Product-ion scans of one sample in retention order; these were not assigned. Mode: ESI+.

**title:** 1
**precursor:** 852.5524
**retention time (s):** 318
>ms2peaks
184.074 6
575.504 100
616.177 3
835.533 14
852.551 53
$$$$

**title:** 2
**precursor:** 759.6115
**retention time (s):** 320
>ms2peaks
184.074 32
701.559 100
759.610 15
$$$$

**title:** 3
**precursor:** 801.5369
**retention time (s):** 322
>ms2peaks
184.074 79
444.223 30
503.294 54
618.451 13
652.428 7
701.562 15
702.562 43
739.505 100
742.457 22
798.990 10
$$$$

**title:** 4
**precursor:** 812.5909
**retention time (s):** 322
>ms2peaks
184.074 13
618.192 12
754.541 100
812.593 32
$$$$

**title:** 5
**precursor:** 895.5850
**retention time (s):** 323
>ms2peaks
184.074 20
701.561 100
895.585 22
$$$$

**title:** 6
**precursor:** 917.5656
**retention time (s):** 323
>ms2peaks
540.464 4
540.484 3
664.472 17
723.543 100
$$$$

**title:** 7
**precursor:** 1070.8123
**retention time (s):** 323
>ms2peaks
429.370 1
540.489 2
621.301 2
664.471 1
720.529 11
721.048 1
723.553 2
812.048 2
863.502 1
1070.813 100
$$$$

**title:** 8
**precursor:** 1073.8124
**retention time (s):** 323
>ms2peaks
540.478 6
540.503 2
664.467 23
707.594 2
721.268 2
723.545 100
723.589 4
724.542 7
1073.816 54
$$$$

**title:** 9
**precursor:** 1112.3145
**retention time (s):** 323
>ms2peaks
664.455 13
664.507 18
701.549 11
701.573 9
723.535 100
723.584 15
724.537 42
724.609 11
725.543 7
1112.305 96
$$$$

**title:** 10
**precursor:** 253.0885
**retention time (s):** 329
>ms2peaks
59.063 40
88.937 3
114.953 3
116.968 70
134.979 7
152.987 4
195.036 100
253.091 10
$$$$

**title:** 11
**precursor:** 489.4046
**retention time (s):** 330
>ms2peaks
59.063 39
167.071 1
431.352 10
487.846 1
489.405 100
$$$$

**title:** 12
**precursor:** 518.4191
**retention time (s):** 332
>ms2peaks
151.073 5
167.069 16
207.103 5
221.117 4
259.171 2
343.258 3
413.341 8
431.350 100
$$$$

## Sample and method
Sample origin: Homo sapiens
Study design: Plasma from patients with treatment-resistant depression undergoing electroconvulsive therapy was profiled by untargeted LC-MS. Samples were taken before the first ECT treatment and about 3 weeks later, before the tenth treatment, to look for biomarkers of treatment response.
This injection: clinical group: treatment-resistant depression; treatment: electroconvulsive therapy; material: blood plasma; time: about 3 weeks, before tenth ECT; method: QTOF positive mode
Project: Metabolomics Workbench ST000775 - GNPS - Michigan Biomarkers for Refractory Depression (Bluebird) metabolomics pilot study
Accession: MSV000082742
